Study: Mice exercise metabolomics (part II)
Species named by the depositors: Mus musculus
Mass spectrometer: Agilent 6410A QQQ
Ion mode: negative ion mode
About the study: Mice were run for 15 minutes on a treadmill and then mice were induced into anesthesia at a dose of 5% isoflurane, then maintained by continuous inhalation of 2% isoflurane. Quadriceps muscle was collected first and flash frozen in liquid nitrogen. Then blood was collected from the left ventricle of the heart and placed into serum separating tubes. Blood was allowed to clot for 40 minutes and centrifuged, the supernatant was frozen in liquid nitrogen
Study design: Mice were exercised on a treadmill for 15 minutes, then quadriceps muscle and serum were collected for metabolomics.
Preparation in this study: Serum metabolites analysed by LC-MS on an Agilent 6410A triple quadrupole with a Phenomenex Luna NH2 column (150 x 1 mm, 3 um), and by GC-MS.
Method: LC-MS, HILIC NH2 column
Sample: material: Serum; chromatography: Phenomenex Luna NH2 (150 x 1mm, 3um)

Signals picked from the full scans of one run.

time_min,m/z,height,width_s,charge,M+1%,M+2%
8.38,449.026,1.8e3,30,-,-,-
8.38,552.942,1.7e3,19,-,-,-
8.38,286.101,1.6e3,28,-,-,-
8.38,736.749,1.4e3,10,-,-,-
8.39,410.986,5.0e3,33,-,-,-
8.39,427.014,4.8e3,43,-,-,-
8.39,586.852,2.6e3,45,-,-,-
8.39,391.069,2.3e3,44,-,-,-
8.39,656.993,2.0e3,22,-,-,-
8.39,416.957,1.8e3,22,-,-,-
8.39,566.972,1.6e3,12,-,-,-
8.39,486.970,1.5e3,18,-,-,-
8.39,424.960,1.4e3,6,-,-,-
8.39,578.760,1.4e3,5,-,-,-
8.41,230.063,5.9e3,22,-,-,-
8.41,550.946,4.1e3,40,-,-,-
8.41,632.949,3.0e3,35,-,-,-
8.41,484.972,3.0e3,21,-,-,-
8.41,608.904,2.9e3,42,-,-,-
8.41,322.966,2.7e3,45,-,-,-
8.41,373.007,2.1e3,20,-,-,-
8.41,99.006,1.9e3,38,-,-,-
8.41,484.883,1.7e3,14,-,-,-
8.41,724.903,1.6e3,8,-,-,-
8.41,634.939,1.5e3,8,-,-,-
8.41,708.805,1.4e3,13,-,-,-
8.41,662.744,1.3e3,12,-,-,-
8.43,600.785,1.6e3,11,-,-,-
8.43,808.894,1.5e3,7,-,-,-
8.43,174.001,1.4e3,16,-,-,-
8.44,492.988,3.4e3,35,-,-,-
8.44,668.851,2.5e3,16,-,-,-
8.44,338.853,2.0e3,38,-,-,-
8.44,462.929,1.9e3,41,-,-,-
8.44,544.842,1.7e3,10,-,-,-
8.44,692.979,1.6e3,25,-,-,-
8.44,111.005,1.3e3,12,-,-,-
8.46,468.944,3.9e3,42,-,-,-
8.46,633.030,3.4e3,33,-,-,-
8.46,378.929,3.3e3,12,-,-,-
8.46,509.012,2.8e3,33,-,-,-
8.46,584.859,2.5e3,42,-,-,-
8.46,504.855,2.5e3,46,-,-,-
8.46,215.052,2.4e3,25,-,-,-
8.46,666.356,2.3e3,26,-,-,-
8.46,367.024,2.1e3,35,-,-,-
8.46,456.854,2.0e3,12,-,-,-
8.46,274.879,2.0e3,25,-,-,-
8.46,684.779,1.9e3,9,-,-,-
8.46,508.924,1.8e3,14,-,-,-
8.46,356.882,1.6e3,19,-,-,-
8.46,518.800,1.6e3,11,-,-,-
8.46,512.966,1.3e3,13,-,-,-
8.48,551.029,5.9e3,38,1,22,-
8.48,666.943,3.3e3,40,-,-,-
8.48,298.923,2.7e3,48,-,-,-
8.48,967.000,2.4e3,270,-,-,-
8.48,958.972,2.1e3,188,-,-,-
8.48,706.806,2.0e3,9,-,-,-
8.48,414.971,1.8e3,25,-,-,-
8.48,439.016,1.7e3,27,-,-,-
8.49,528.982,3.5e3,41,-,-,-
8.49,306.025,2.7e3,44,-,-,-
8.49,648.869,2.0e3,13,-,-,-
8.49,714.951,1.7e3,25,-,-,-
8.49,498.958,1.6e3,28,-,-,-
8.49,430.968,1.5e3,23,-,-,-
8.49,496.836,1.5e3,9,-,-,-
8.49,527.987,1.5e3,24,-,-,-
8.49,634.732,1.4e3,9,-,-,-
8.51,499.037,4.0e3,33,-,-,-
8.51,690.987,2.7e3,37,-,-,-
8.51,502.858,2.3e3,46,-,-,-
8.51,702.819,2.2e3,5,-,-,-
8.51,404.967,2.1e3,44,-,-,-
8.51,470.029,1.9e3,37,-,-,-
8.51,422.852,1.9e3,48,-,-,-
8.51,291.006,1.7e3,18,-,-,-
8.51,846.729,1.3e3,10,-,-,-
8.53,315.110,2.8e3,25,-,-,-
8.53,357.014,2.4e3,37,-,-,-
8.53,342.982,1.6e3,31,-,-,-
8.53,578.761,1.5e3,8,-,-,-
8.53,742.747,1.5e3,15,-,-,-
8.53,334.960,1.4e3,19,-,-,-
8.53,716.718,1.3e3,19,-,-,-
8.53,471.015,1.3e3,8,-,-,-
8.54,248.972,1.9e3,22,-,-,-
8.54,806.982,1.5e3,10,-,-,-
8.56,282.973,4.8e3,47,-,-,-
8.56,446.980,4.8e3,39,-,-,-
8.56,172.030,2.8e3,34,-,-,-
8.56,596.791,2.3e3,15,-,-,-
8.56,668.941,2.1e3,39,-,-,-
8.56,715.030,1.9e3,30,-,-,-
8.56,762.757,1.5e3,26,-,-,-
8.56,228.919,1.3e3,10,-,-,-
8.58,586.940,3.4e3,38,-,-,-
8.58,460.929,2.9e3,20,-,-,-
8.58,644.813,2.6e3,18,-,-,-
